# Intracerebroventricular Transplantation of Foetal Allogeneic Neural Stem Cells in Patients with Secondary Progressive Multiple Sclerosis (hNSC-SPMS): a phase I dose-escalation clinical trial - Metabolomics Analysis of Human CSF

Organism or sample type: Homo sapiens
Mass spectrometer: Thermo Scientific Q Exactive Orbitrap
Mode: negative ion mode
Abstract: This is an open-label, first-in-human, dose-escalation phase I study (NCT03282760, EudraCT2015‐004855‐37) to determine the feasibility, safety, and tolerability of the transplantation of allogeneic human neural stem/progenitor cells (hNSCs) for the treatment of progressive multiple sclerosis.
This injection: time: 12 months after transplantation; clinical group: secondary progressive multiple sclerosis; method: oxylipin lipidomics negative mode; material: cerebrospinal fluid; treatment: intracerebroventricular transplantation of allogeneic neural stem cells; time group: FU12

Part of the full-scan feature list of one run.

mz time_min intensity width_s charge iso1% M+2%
494.1099 3.47 9.6e4 3 - - -
180.9725 3.47 8.1e4 15 - - -
495.1111 3.47 5.4e4 2 - - -
158.8921 3.47 4.4e4 24 - - -
199.9405 3.47 4.3e4 14 - - -
131.0336 3.47 3.9e4 22 - - -
148.9176 3.47 3.2e4 3 - - -
231.9316 3.47 3.0e4 13 - - -
353.0491 3.47 2.9e4 8 - - -
221.9828 3.47 2.6e4 12 - - -
150.0549 3.47 2.5e4 5 - - -
357.9242 3.47 2.5e4 10 - - -
355.9450 3.47 2.3e4 12 - - -
202.9390 3.47 2.1e4 22 - - -
222.6839 3.48 2.1e5 2 - - -
109.0394 3.48 1.5e5 35 - - -
346.0541 3.48 1.1e5 3 - - -
199.0972 3.48 4.0e4 30 - - -
216.8535 3.48 3.2e4 16 - - -
336.0249 3.48 2.7e4 2 - - -
313.1476 3.48 2.2e4 2 - - -
160.8918 3.48 8.0e4 26 - - -
127.0386 3.48 3.9e4 2 - - -
267.0724 3.48 3.4e4 20 - - -
240.4470 3.48 3.2e4 2 - - -
135.0552 3.48 2.6e4 17 - - -
223.3798 3.49 1.1e5 3 - - -
106.0397 3.49 8.3e4 38 - - -
127.0865 3.49 4.3e4 24 - - -
197.0927 3.49 2.8e4 23 - - -
241.1194 3.49 2.3e4 3 - - -
147.9566 3.49 2.1e4 4 - - -
168.0657 3.49 2.1e4 26 - - -
283.1918 3.50 5.3e4 5 - - -
247.1698 3.50 3.4e4 3 - - -
245.9467 3.50 2.9e4 16 - - -
169.0861 3.50 2.8e4 38 - - -
165.0659 3.50 2.6e4 36 - - -
134.8640 3.50 2.5e4 14 - - -
204.9661 3.50 2.2e4 8 - - -
